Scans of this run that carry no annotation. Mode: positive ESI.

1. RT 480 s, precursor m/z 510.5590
(138.0567, 19)
(254.2845, 18)
(282.3133, 25)
(286.3093, 25)
(342.0748, 13)
(369.3391, 15)
(451.3334, 14)
(492.5468, 14)
(508.5846, 21)
(510.5588, 100)

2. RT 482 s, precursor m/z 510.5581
(142.0243, 12)
(254.2839, 14)
(270.3242, 11)
(282.3185, 10)
(369.3368, 16)
(394.3674, 11)
(399.8023, 10)
(451.3337, 9)
(508.5800, 14)
(510.5587, 100)

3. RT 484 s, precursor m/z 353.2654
(95.0897, 19)
(107.0861, 20)
(125.0000, 56)
(173.0756, 24)
(184.0724, 100)
(186.0879, 20)
(264.2663, 81)
(265.2715, 24)
(307.1556, 21)
(338.1960, 19)

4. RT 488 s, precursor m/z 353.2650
(105.0762, 14)
(107.0854, 19)
(125.0005, 43)
(159.0687, 16)
(184.0712, 100)
(185.0740, 18)
(186.0881, 15)
(264.2658, 44)
(284.1992, 26)
(313.1984, 14)

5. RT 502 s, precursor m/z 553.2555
(167.1435, 8)
(175.0687, 9)
(183.2125, 8)
(211.0833, 22)
(260.1617, 11)
(265.1393, 10)
(286.3132, 14)
(371.7565, 8)
(409.3670, 13)
(553.2545, 100)

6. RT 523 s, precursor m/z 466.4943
(109.0975, 14)
(125.0747, 10)
(129.1358, 10)
(181.1173, 10)
(199.0497, 23)
(199.0729, 11)
(254.2836, 10)
(256.2681, 11)
(294.3149, 11)
(466.4955, 100)

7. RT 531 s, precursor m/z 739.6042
(146.9825, 6)
(184.0736, 69)
(185.0773, 10)
(381.2966, 100)
(382.3008, 34)
(558.4854, 7)
(601.5118, 6)
(682.4810, 7)
(683.4924, 10)
(736.5660, 5)

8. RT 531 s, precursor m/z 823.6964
(184.0714, 100)
(185.0778, 9)
(186.0747, 7)
(267.1669, 6)
(423.3416, 48)
(424.3502, 18)
(425.3562, 7)
(494.5733, 12)
(495.5719, 8)
(764.5872, 7)

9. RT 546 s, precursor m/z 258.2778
(104.0492, 7)
(138.0132, 4)
(146.0628, 5)
(147.0673, 12)
(148.0708, 7)
(175.0619, 100)
(176.0655, 13)
(186.0551, 6)
(188.0693, 14)
(189.0757, 8)

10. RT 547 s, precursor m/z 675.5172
(133.0998, 9)
(184.0720, 30)
(294.2058, 9)
(322.6945, 8)
(378.2649, 12)
(449.3156, 10)
(535.4660, 10)
(551.3291, 9)
(673.4966, 10)
(675.5191, 100)

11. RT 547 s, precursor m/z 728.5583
(146.9819, 23)
(184.0706, 46)
(337.2728, 100)
(338.2748, 25)
(339.2913, 38)
(340.2945, 24)
(390.2693, 20)
(392.2921, 26)
(589.5512, 20)
(666.4691, 20)

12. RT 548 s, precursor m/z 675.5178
(184.0705, 17)
(214.0472, 8)
(251.1323, 8)
(317.2078, 9)
(349.2798, 10)
(505.2866, 10)
(591.3510, 8)
(672.6303, 9)
(673.6356, 9)
(675.5174, 100)

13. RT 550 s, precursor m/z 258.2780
(119.0610, 4)
(133.0517, 4)
(146.0611, 7)
(147.0656, 18)
(147.1170, 3)
(175.0621, 100)
(176.0683, 16)
(186.0534, 7)
(188.0708, 13)
(189.0753, 6)

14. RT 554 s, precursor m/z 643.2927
(165.1120, 11)
(197.0420, 10)
(220.1602, 10)
(275.1901, 10)
(286.3114, 16)
(367.1910, 11)
(513.1553, 10)
(522.5284, 12)
(584.3945, 15)
(643.2917, 100)

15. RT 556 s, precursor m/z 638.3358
(166.0961, 24)
(241.1947, 23)
(271.2031, 27)
(335.1736, 44)
(453.1199, 27)
(509.1827, 100)
(510.1899, 28)
(565.2436, 80)
(621.3093, 52)
(622.3160, 30)

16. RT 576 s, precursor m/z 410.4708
(111.1247, 7)
(151.0759, 6)
(161.0705, 6)
(161.1336, 6)
(174.0545, 23)
(184.0705, 17)
(202.0817, 6)
(228.1122, 6)
(264.2678, 14)
(410.4705, 100)

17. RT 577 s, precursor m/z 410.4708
(143.0631, 6)
(158.1504, 12)
(174.0540, 40)
(175.0593, 9)
(181.0825, 6)
(184.0730, 22)
(242.2157, 6)
(264.2660, 9)
(408.3627, 6)
(410.4714, 100)

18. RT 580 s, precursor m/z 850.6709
(184.0712, 100)
(185.0768, 20)
(240.0579, 13)
(494.5701, 15)
(495.5711, 13)
(510.5616, 18)
(511.5522, 23)
(662.6093, 12)
(848.6547, 20)
(850.6771, 44)

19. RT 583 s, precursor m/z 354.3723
(98.9837, 31)
(110.0982, 18)
(124.9996, 50)
(166.0637, 18)
(184.0747, 75)
(185.0815, 26)
(264.2692, 100)
(265.2700, 47)
(284.2948, 36)
(354.3713, 54)

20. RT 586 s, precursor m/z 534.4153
(264.2680, 53)
(268.2711, 51)
(270.3136, 46)
(282.2786, 58)
(282.3165, 52)
(283.2804, 100)
(286.3000, 47)
(475.4131, 59)
(475.4460, 55)
(534.4149, 82)

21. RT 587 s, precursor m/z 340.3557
(88.0763, 5)
(95.0878, 5)
(96.0945, 5)
(100.1248, 5)
(123.1185, 5)
(153.0933, 5)
(153.1302, 5)
(184.0749, 5)
(338.3417, 7)
(340.3567, 100)

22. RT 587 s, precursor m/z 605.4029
(211.0889, 24)
(225.0708, 41)
(282.2762, 34)
(284.3132, 26)
(363.1335, 21)
(425.3552, 18)
(433.2540, 22)
(545.3780, 21)
(603.5458, 32)
(605.3986, 100)

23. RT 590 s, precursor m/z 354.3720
(100.0777, 20)
(102.0928, 46)
(125.0009, 23)
(184.0721, 100)
(185.0758, 17)
(264.2662, 51)
(265.2657, 26)
(284.2930, 56)
(352.3550, 17)
(354.3704, 77)

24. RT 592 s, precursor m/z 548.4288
(165.0979, 17)
(254.2766, 18)
(266.2907, 16)
(282.2771, 100)
(283.2796, 24)
(296.2895, 20)
(510.5641, 17)
(546.5165, 17)
(546.5646, 17)
(548.4247, 44)

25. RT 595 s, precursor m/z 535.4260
(264.2678, 27)
(268.2980, 32)
(282.2784, 75)
(282.3146, 100)
(283.3190, 21)
(286.3085, 35)
(475.4089, 29)
(520.5794, 91)
(533.3807, 24)
(535.4317, 25)

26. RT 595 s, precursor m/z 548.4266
(254.2432, 10)
(282.2769, 100)
(283.2758, 20)
(284.2880, 11)
(419.2330, 11)
(492.5468, 11)
(509.3157, 11)
(532.5373, 10)
(546.4979, 11)
(548.4289, 74)

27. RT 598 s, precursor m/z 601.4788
(121.1036, 9)
(166.1402, 11)
(282.2788, 14)
(321.2386, 46)
(322.2422, 15)
(323.2525, 9)
(330.2190, 11)
(583.3915, 9)
(598.4559, 10)
(601.4775, 100)

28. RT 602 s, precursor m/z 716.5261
(184.0726, 100)
(264.2680, 75)
(265.2676, 20)
(272.2542, 16)
(506.4945, 17)
(518.4942, 47)
(519.4941, 18)
(536.5075, 27)
(575.5041, 35)
(576.5046, 41)

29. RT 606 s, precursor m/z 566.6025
(169.2033, 69)
(282.3148, 78)
(284.2975, 80)
(426.3994, 62)
(506.5698, 70)
(510.5594, 63)
(512.5737, 78)
(564.4135, 95)
(564.5089, 100)
(564.6162, 72)

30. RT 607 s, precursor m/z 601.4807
(132.1017, 6)
(175.1163, 5)
(177.1425, 5)
(317.1969, 4)
(321.1751, 5)
(321.2370, 57)
(322.2457, 18)
(564.5944, 4)
(599.4813, 6)
(601.4793, 100)

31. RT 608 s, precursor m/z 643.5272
(121.0693, 15)
(137.0831, 15)
(181.0827, 13)
(287.3249, 17)
(333.1968, 13)
(362.2822, 17)
(370.3506, 14)
(587.4230, 20)
(641.5526, 13)
(643.5240, 100)

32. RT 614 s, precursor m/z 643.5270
(123.1163, 13)
(138.1042, 11)
(234.8931, 11)
(265.2724, 11)
(339.2843, 11)
(361.2694, 16)
(431.3830, 11)
(509.5497, 16)
(510.5694, 24)
(643.5245, 100)

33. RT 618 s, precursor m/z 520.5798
(238.2509, 12)
(254.2816, 14)
(260.1636, 12)
(268.3023, 22)
(270.3133, 21)
(282.3153, 26)
(492.5517, 10)
(506.5613, 13)
(518.5250, 16)
(520.5815, 100)

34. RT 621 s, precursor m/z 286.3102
(95.0880, 16)
(132.0951, 22)
(146.0603, 22)
(147.0858, 16)
(162.0611, 16)
(175.0617, 100)
(176.0679, 20)
(186.0552, 32)
(187.1544, 23)
(188.0710, 26)

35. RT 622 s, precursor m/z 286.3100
(109.1034, 26)
(146.0621, 39)
(162.0476, 25)
(175.0611, 100)
(186.0510, 61)
(186.1467, 26)
(188.0709, 28)
(189.0761, 41)
(221.1879, 26)
(284.3370, 29)

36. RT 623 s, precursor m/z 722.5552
(184.0712, 100)
(361.2777, 16)
(510.5586, 14)
(542.4885, 33)
(543.4980, 13)
(605.5507, 12)
(666.4819, 39)
(667.4852, 14)
(719.8412, 11)
(722.5548, 43)

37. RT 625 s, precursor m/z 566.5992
(254.2809, 41)
(282.3149, 100)
(286.3090, 39)
(464.5234, 39)
(503.4391, 45)
(510.5613, 48)
(563.4604, 65)
(564.4678, 87)
(564.5049, 78)
(564.6039, 67)

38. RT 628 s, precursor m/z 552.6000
(254.2824, 63)
(282.3147, 89)
(283.3243, 43)
(464.5210, 45)
(492.5461, 80)
(493.5446, 38)
(508.5435, 100)
(509.5485, 58)
(534.5587, 42)
(550.6283, 65)

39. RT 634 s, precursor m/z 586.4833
(153.1576, 11)
(277.2886, 12)
(286.3103, 19)
(307.3132, 12)
(336.3423, 11)
(451.4006, 11)
(519.4800, 12)
(526.9510, 12)
(545.3393, 17)
(586.4801, 100)

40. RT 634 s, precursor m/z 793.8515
(164.0071, 14)
(184.0742, 11)
(286.1774, 10)
(287.1789, 10)
(288.1944, 28)
(289.1942, 9)
(508.5462, 100)
(509.5482, 61)
(510.5492, 28)
(606.5504, 13)

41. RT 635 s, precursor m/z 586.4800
(135.0678, 7)
(145.0889, 8)
(229.2181, 8)
(254.2781, 11)
(260.1637, 7)
(270.3145, 8)
(276.1404, 7)
(303.2763, 7)
(321.2355, 11)
(586.4767, 100)

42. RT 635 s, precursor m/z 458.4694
(111.1170, 14)
(125.0627, 18)
(130.1622, 16)
(181.1574, 15)
(235.0576, 15)
(384.8601, 21)
(398.3529, 20)
(420.8572, 19)
(455.4377, 16)
(458.4708, 100)

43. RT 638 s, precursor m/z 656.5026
(150.1046, 10)
(179.0675, 12)
(207.0632, 16)
(225.0741, 100)
(226.0813, 12)
(243.0825, 10)
(264.1234, 12)
(317.2115, 16)
(375.2476, 10)
(495.4366, 9)

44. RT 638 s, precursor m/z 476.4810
(127.0848, 12)
(134.0254, 10)
(161.1408, 12)
(215.2527, 9)
(256.2576, 9)
(279.1512, 9)
(361.1773, 11)
(448.4810, 13)
(474.1308, 10)
(476.4779, 100)

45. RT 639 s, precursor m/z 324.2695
(95.0704, 8)
(99.0140, 6)
(100.0214, 6)
(112.0217, 9)
(114.0373, 7)
(126.0378, 8)
(174.0972, 6)
(240.1272, 8)
(252.1826, 6)
(324.2699, 100)

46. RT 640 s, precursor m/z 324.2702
(112.0212, 6)
(124.0888, 6)
(153.0688, 6)
(186.1005, 6)
(197.1256, 5)
(199.1431, 6)
(277.1325, 5)
(284.1425, 5)
(286.3450, 6)
(324.2707, 100)

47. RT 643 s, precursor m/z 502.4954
(119.0847, 36)
(124.0842, 37)
(125.0849, 41)
(146.0281, 39)
(147.0806, 36)
(323.2123, 38)
(351.1794, 37)
(496.2160, 39)
(500.3651, 56)
(500.5210, 100)

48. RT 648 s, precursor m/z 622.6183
(256.2589, 9)
(264.2676, 100)
(265.2690, 13)
(282.2765, 16)
(282.3069, 13)
(284.2950, 9)
(286.3099, 10)
(508.5414, 25)
(509.5486, 15)
(510.5633, 9)

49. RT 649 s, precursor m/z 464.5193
(111.1183, 26)
(171.1433, 26)
(209.1259, 31)
(219.1349, 41)
(251.1451, 31)
(286.3114, 29)
(292.1772, 27)
(462.3743, 27)
(462.4190, 32)
(464.5193, 100)

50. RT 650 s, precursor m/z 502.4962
(124.0867, 43)
(155.0156, 21)
(268.3087, 24)
(349.2866, 22)
(436.4232, 23)
(488.0279, 21)
(499.5589, 29)
(500.4374, 23)
(500.5160, 24)
(502.4965, 100)

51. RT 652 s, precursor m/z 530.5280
(125.0742, 15)
(128.1069, 14)
(175.1562, 15)
(195.1328, 15)
(260.1628, 15)
(286.3103, 15)
(527.5321, 16)
(528.4666, 18)
(528.5496, 65)
(530.5303, 100)

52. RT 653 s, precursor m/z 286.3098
(102.0977, 16)
(120.9905, 18)
(121.0671, 26)
(146.0580, 19)
(175.0617, 100)
(176.0627, 15)
(186.0532, 33)
(194.1617, 17)
(229.0950, 14)
(243.1371, 16)

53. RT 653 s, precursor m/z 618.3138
(137.1048, 11)
(315.0578, 27)
(317.0546, 16)
(333.0638, 48)
(335.0646, 17)
(521.2224, 100)
(522.2251, 33)
(523.2261, 55)
(524.2191, 12)
(577.2878, 13)

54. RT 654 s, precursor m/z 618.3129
(264.2695, 16)
(315.0546, 22)
(317.0518, 16)
(333.0667, 38)
(335.0657, 11)
(521.2238, 100)
(522.2248, 33)
(523.2218, 43)
(524.2260, 9)
(616.5574, 11)

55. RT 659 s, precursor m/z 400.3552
(116.0695, 7)
(155.0478, 7)
(184.0724, 7)
(209.1044, 6)
(221.2117, 6)
(250.0722, 7)
(253.1562, 6)
(303.3080, 8)
(342.2852, 8)
(400.3558, 100)

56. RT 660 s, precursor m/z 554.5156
(252.2675, 42)
(254.2825, 18)
(264.2677, 100)
(265.2703, 26)
(270.2776, 22)
(282.2774, 20)
(282.3130, 22)
(283.3171, 9)
(311.2932, 12)
(551.6309, 15)

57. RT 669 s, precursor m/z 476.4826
(137.1319, 11)
(176.0647, 13)
(211.1084, 12)
(212.0481, 13)
(212.2305, 12)
(249.1580, 14)
(256.2627, 20)
(298.3153, 12)
(474.4096, 12)
(476.4807, 100)

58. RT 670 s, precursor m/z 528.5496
(110.1107, 13)
(267.2525, 14)
(282.3155, 33)
(283.3188, 27)
(286.3100, 16)
(378.4449, 13)
(525.5941, 76)
(526.5368, 13)
(526.5850, 47)
(528.5506, 100)

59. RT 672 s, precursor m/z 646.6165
(250.2483, 10)
(262.2538, 46)
(264.2679, 100)
(265.2737, 25)
(280.2613, 12)
(282.2734, 39)
(611.5955, 10)
(628.6309, 9)
(643.5988, 13)
(644.5930, 45)

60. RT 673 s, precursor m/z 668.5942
(89.0632, 17)
(272.3025, 12)
(286.3094, 28)
(376.3442, 15)
(398.2623, 13)
(404.3833, 13)
(510.5453, 15)
(538.5908, 39)
(666.5999, 38)
(668.5959, 100)

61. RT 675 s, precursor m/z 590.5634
(252.2663, 12)
(264.2679, 100)
(282.2750, 23)
(309.3229, 10)
(310.3090, 13)
(327.3303, 10)
(486.3568, 8)
(588.4727, 8)
(588.5458, 13)
(590.5659, 43)

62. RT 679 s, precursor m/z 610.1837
(147.0641, 17)
(221.0838, 35)
(239.0924, 19)
(281.0499, 20)
(285.0071, 15)
(299.0604, 23)
(355.0692, 100)
(356.0679, 37)
(357.0668, 29)
(415.0375, 13)

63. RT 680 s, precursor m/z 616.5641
(151.0390, 16)
(287.0078, 22)
(301.0602, 17)
(355.0742, 15)
(356.0657, 21)
(357.0656, 16)
(557.4593, 14)
(559.4630, 14)
(614.4852, 26)
(616.5648, 100)

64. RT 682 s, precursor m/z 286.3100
(136.0377, 24)
(146.0642, 45)
(174.0579, 28)
(175.0629, 100)
(177.0712, 24)
(186.0554, 70)
(188.0699, 45)
(189.0775, 23)
(190.0912, 31)
(240.1105, 22)

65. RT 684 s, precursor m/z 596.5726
(254.2496, 10)
(264.2662, 100)
(265.2728, 24)
(282.3087, 14)
(284.2929, 10)
(292.2997, 21)
(312.3142, 14)
(324.2637, 10)
(576.5757, 11)
(593.3486, 10)

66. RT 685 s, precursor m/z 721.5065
(184.0709, 32)
(361.2662, 18)
(495.2673, 15)
(551.3262, 37)
(576.5041, 18)
(607.3952, 55)
(608.3889, 27)
(663.4513, 100)
(664.4531, 15)
(685.4357, 86)

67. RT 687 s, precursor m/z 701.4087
(124.9003, 6)
(162.9991, 9)
(184.0717, 100)
(185.0771, 11)
(560.5036, 5)
(561.5095, 6)
(569.3360, 5)
(633.5443, 5)
(698.6210, 5)
(701.4089, 77)

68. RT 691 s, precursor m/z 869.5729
(150.0655, 14)
(165.1143, 14)
(205.0580, 5)
(205.1090, 8)
(206.1251, 8)
(207.0914, 7)
(207.1230, 100)
(208.1096, 30)
(209.1044, 33)
(210.1049, 6)

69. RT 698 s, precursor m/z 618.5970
(209.0997, 14)
(222.2353, 17)
(316.1852, 14)
(352.3574, 14)
(485.3120, 20)
(559.5065, 34)
(560.5117, 14)
(616.4576, 15)
(616.5724, 19)
(618.5952, 100)

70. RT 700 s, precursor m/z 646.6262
(124.0910, 18)
(209.1028, 14)
(264.2699, 85)
(265.1429, 14)
(265.2751, 16)
(377.2043, 17)
(628.6118, 19)
(643.5932, 21)
(643.6411, 19)
(646.6273, 100)

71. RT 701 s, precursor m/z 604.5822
(264.2761, 13)
(320.3349, 13)
(338.3388, 12)
(466.5360, 24)
(521.5970, 13)
(545.4450, 14)
(548.5321, 15)
(570.4763, 14)
(601.4849, 15)
(604.5802, 100)

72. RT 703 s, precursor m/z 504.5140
(101.0697, 9)
(109.0990, 9)
(111.1370, 10)
(124.0863, 10)
(155.0152, 9)
(255.2949, 9)
(268.2917, 9)
(344.7565, 11)
(502.4685, 12)
(504.5123, 100)

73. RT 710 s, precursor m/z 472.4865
(119.0826, 8)
(227.1732, 8)
(244.3010, 9)
(280.3119, 12)
(324.8622, 9)
(340.3309, 8)
(345.2186, 9)
(469.5446, 44)
(470.3766, 13)
(472.4888, 100)

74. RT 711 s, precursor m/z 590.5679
(98.0719, 23)
(291.1891, 17)
(294.1205, 18)
(306.3028, 17)
(307.3003, 18)
(333.2680, 22)
(510.5652, 20)
(530.4466, 17)
(588.4926, 24)
(590.5678, 100)

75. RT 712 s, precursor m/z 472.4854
(93.0729, 7)
(103.0741, 7)
(258.2746, 8)
(429.3695, 6)
(435.2642, 6)
(444.4866, 10)
(469.5408, 47)
(470.3721, 12)
(470.5380, 14)
(472.4852, 100)

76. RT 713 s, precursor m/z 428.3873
(98.0629, 9)
(107.0861, 9)
(124.0886, 12)
(158.9555, 9)
(245.2166, 10)
(302.2800, 10)
(311.2805, 14)
(367.3010, 11)
(425.4593, 14)
(428.3862, 100)

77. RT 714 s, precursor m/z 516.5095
(212.2390, 15)
(254.2438, 27)
(255.2570, 15)
(270.3210, 37)
(282.2759, 16)
(283.2902, 15)
(471.4037, 15)
(484.3886, 15)
(513.5669, 17)
(514.5311, 100)

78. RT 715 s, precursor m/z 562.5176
(148.9820, 21)
(254.2844, 25)
(256.2582, 22)
(264.2648, 41)
(270.3085, 27)
(282.3124, 40)
(520.5765, 28)
(523.5519, 21)
(560.5502, 32)
(562.5167, 100)

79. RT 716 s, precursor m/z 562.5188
(179.1781, 23)
(282.3123, 35)
(284.2933, 26)
(286.3090, 21)
(296.3278, 16)
(520.5829, 21)
(559.5590, 26)
(559.5912, 22)
(560.5012, 17)
(562.5175, 100)

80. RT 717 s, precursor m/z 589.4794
(171.0994, 35)
(193.0887, 32)
(260.1787, 33)
(294.3122, 37)
(306.2878, 58)
(525.3141, 34)
(586.5734, 51)
(587.5282, 35)
(587.5798, 44)
(589.4809, 100)

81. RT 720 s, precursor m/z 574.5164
(109.0998, 12)
(240.1257, 9)
(252.2740, 8)
(256.2713, 8)
(311.2948, 10)
(528.4749, 8)
(571.5173, 8)
(571.5688, 8)
(572.5876, 9)
(574.5153, 100)

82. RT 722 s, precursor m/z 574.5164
(110.0793, 9)
(118.0891, 9)
(124.0869, 9)
(151.0725, 10)
(291.2876, 9)
(305.1038, 10)
(392.2744, 11)
(447.2114, 11)
(571.5066, 16)
(574.5178, 100)

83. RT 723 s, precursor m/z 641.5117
(140.0781, 8)
(170.1277, 10)
(191.0960, 9)
(291.1208, 8)
(341.3066, 7)
(384.2789, 7)
(511.5974, 10)
(637.7498, 7)
(639.7192, 8)
(641.5106, 100)

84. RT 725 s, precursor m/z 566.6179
(254.2865, 28)
(282.2792, 25)
(282.3136, 100)
(283.3177, 47)
(512.5692, 20)
(520.5811, 70)
(521.5858, 28)
(548.5720, 29)
(564.6067, 23)
(566.6226, 35)

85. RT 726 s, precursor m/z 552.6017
(254.2829, 62)
(264.2667, 85)
(265.2719, 29)
(268.2969, 32)
(282.3142, 100)
(492.5518, 37)
(493.5516, 44)
(534.5584, 25)
(550.6281, 66)
(552.6007, 22)

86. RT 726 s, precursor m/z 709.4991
(184.0725, 24)
(261.1590, 13)
(316.2457, 13)
(358.2447, 13)
(641.5101, 100)
(642.5120, 46)
(643.5186, 17)
(645.5399, 16)
(645.6165, 13)
(706.7377, 14)

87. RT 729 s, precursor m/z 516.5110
(97.1026, 6)
(124.0873, 13)
(255.1553, 7)
(268.2950, 7)
(282.3055, 7)
(458.3908, 7)
(471.4252, 7)
(513.5676, 24)
(514.5349, 100)
(516.5123, 42)

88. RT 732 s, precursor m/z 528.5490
(99.0536, 5)
(253.1085, 6)
(272.2916, 9)
(282.3173, 5)
(283.3218, 7)
(507.5705, 6)
(525.6044, 100)
(526.3708, 7)
(526.6005, 30)
(528.5521, 75)

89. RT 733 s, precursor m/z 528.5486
(254.2829, 11)
(260.1700, 6)
(269.3058, 6)
(282.3144, 8)
(283.2519, 6)
(286.3114, 6)
(525.6036, 100)
(526.5334, 7)
(526.6081, 27)
(528.5493, 62)

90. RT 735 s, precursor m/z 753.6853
(146.9781, 14)
(259.7708, 7)
(260.1633, 100)
(261.1643, 23)
(494.5294, 14)
(495.5448, 10)
(615.4905, 26)
(616.4908, 15)
(686.6049, 12)
(751.6595, 9)

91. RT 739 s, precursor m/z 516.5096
(183.1371, 15)
(231.0452, 17)
(270.3194, 23)
(283.2712, 15)
(324.3243, 14)
(343.1635, 15)
(459.8257, 14)
(513.5670, 66)
(514.5320, 100)
(516.5114, 49)

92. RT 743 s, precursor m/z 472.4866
(149.0764, 4)
(218.9818, 4)
(231.0639, 4)
(261.1691, 4)
(338.9900, 4)
(371.8759, 4)
(469.5456, 6)
(470.3084, 4)
(470.5240, 4)
(472.4877, 100)

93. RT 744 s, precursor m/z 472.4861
(95.0877, 4)
(158.9604, 4)
(169.1180, 4)
(173.1225, 4)
(189.0543, 4)
(225.1073, 4)
(228.2607, 4)
(320.2277, 4)
(469.5375, 5)
(472.4873, 100)

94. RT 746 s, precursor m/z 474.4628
(95.0625, 7)
(138.1367, 6)
(163.0642, 6)
(177.1289, 6)
(251.1225, 7)
(335.2153, 6)
(371.1854, 6)
(431.3780, 6)
(472.4093, 9)
(472.4860, 100)

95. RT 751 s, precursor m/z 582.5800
(254.2830, 94)
(255.2849, 23)
(282.3139, 100)
(283.3151, 29)
(298.3085, 33)
(492.5468, 19)
(510.5673, 22)
(520.5839, 38)
(580.3602, 19)
(582.5882, 30)

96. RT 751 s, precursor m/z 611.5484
(244.9398, 19)
(250.2496, 28)
(264.2661, 52)
(265.2688, 22)
(270.3082, 18)
(281.8918, 16)
(282.3131, 39)
(379.1450, 16)
(608.5920, 22)
(611.5504, 100)

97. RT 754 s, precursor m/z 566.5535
(236.2348, 5)
(252.2665, 17)
(264.2676, 100)
(265.2705, 22)
(282.2781, 24)
(282.3149, 18)
(283.2793, 6)
(283.3147, 7)
(520.5811, 16)
(521.5836, 7)

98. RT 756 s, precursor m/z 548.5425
(149.1301, 20)
(254.2817, 72)
(264.2662, 100)
(264.3121, 24)
(282.2793, 45)
(282.3156, 70)
(296.3364, 21)
(492.5467, 28)
(521.5844, 21)
(534.5580, 44)

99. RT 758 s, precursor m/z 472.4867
(116.0520, 12)
(124.0886, 11)
(132.1061, 12)
(135.0053, 11)
(135.1185, 14)
(184.0719, 15)
(360.3316, 12)
(457.2253, 11)
(470.4199, 17)
(472.4852, 100)

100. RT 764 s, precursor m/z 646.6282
(109.0741, 11)
(124.0876, 18)
(263.2490, 10)
(264.2661, 35)
(266.2766, 20)
(284.2970, 17)
(332.2593, 11)
(643.6315, 14)
(644.6183, 21)
(646.6255, 100)

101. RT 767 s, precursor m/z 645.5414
(116.9857, 38)
(123.0900, 31)
(224.0740, 31)
(264.2644, 50)
(494.5620, 46)
(588.5319, 43)
(607.5541, 31)
(643.5190, 36)
(643.5585, 42)
(645.5420, 100)

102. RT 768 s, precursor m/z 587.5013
(305.2456, 40)
(308.2940, 100)
(309.2961, 70)
(325.3256, 38)
(326.3260, 23)
(544.5575, 38)
(584.6023, 35)
(585.5302, 42)
(585.6093, 28)
(587.5024, 92)

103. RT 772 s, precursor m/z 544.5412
(124.0886, 18)
(181.0743, 17)
(240.2271, 17)
(264.2596, 22)
(280.2683, 17)
(291.1005, 18)
(485.3951, 18)
(541.6044, 38)
(542.5628, 100)
(544.5483, 33)

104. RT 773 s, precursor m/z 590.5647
(227.1669, 16)
(269.1227, 17)
(284.2862, 21)
(307.3132, 35)
(308.2929, 100)
(325.3232, 22)
(391.1996, 18)
(506.5873, 18)
(588.5388, 57)
(590.5656, 62)

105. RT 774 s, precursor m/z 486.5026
(124.1173, 11)
(227.2538, 20)
(254.2774, 25)
(255.2850, 26)
(258.2760, 10)
(259.2758, 10)
(311.1470, 10)
(483.5328, 100)
(484.5339, 62)
(486.5027, 42)

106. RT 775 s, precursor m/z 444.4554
(125.0963, 10)
(132.0996, 10)
(158.1505, 12)
(193.1217, 12)
(193.1825, 10)
(241.2024, 11)
(319.2297, 14)
(359.2842, 11)
(442.2983, 15)
(444.4557, 100)

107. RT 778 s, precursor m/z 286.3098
(123.1186, 17)
(130.0671, 16)
(146.0616, 24)
(175.0609, 100)
(176.0753, 20)
(186.0571, 50)
(187.1244, 20)
(188.0719, 29)
(188.1183, 18)
(269.1493, 16)

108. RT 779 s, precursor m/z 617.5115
(109.1034, 15)
(137.1040, 17)
(167.1053, 18)
(282.3061, 15)
(341.3001, 19)
(344.2298, 17)
(405.2912, 17)
(494.5661, 16)
(615.6199, 24)
(617.5072, 100)

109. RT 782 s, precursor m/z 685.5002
(124.0866, 17)
(137.0947, 17)
(316.2459, 15)
(329.2486, 13)
(358.2427, 20)
(401.2672, 14)
(617.5099, 100)
(617.8828, 14)
(618.5159, 56)
(683.6766, 17)

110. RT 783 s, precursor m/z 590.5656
(254.2844, 15)
(262.9208, 24)
(307.3059, 14)
(327.3863, 14)
(494.5612, 15)
(532.5829, 13)
(587.6022, 21)
(588.5317, 17)
(588.6456, 15)
(590.5660, 100)

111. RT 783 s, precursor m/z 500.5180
(163.0025, 4)
(241.2773, 4)
(245.2606, 5)
(254.2881, 6)
(270.3084, 4)
(479.5446, 6)
(496.5735, 7)
(497.5759, 100)
(498.5760, 20)
(500.5172, 28)

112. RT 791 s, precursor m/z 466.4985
(96.9285, 7)
(123.1163, 8)
(132.9829, 7)
(166.0995, 7)
(176.0594, 7)
(183.9482, 7)
(196.8634, 7)
(316.3801, 7)
(407.2061, 7)
(466.4970, 100)

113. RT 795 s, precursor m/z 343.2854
(123.0831, 13)
(141.1058, 13)
(184.0717, 70)
(240.2286, 100)
(242.2372, 17)
(264.2659, 17)
(284.1053, 14)
(286.3121, 16)
(303.1550, 23)
(341.2653, 15)

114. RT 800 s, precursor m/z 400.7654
(184.0711, 100)
(242.0637, 27)
(256.0005, 42)
(264.2645, 21)
(321.2121, 55)
(337.2003, 36)
(339.2200, 71)
(344.2069, 25)
(370.7534, 26)
(379.2489, 47)

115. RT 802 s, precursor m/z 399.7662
(184.0726, 67)
(237.9908, 34)
(256.0000, 52)
(264.2662, 40)
(279.1446, 22)
(321.2068, 29)
(337.2064, 22)
(339.2195, 100)
(370.2443, 42)
(371.2594, 32)

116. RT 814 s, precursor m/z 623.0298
(250.9399, 57)
(265.9880, 67)
(300.1649, 46)
(338.1117, 45)
(368.9867, 66)
(370.0605, 43)
(393.3651, 52)
(418.4908, 53)
(473.6635, 48)
(623.0282, 100)

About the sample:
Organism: Homo sapiens
Instrument: maXis
Clinical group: cystic fibrosis
Treatment: culture in medium at set pH
Material: cystic fibrosis sputum
Dose: pH 6
Dataset: WinCF pH Experiment Dec 2015
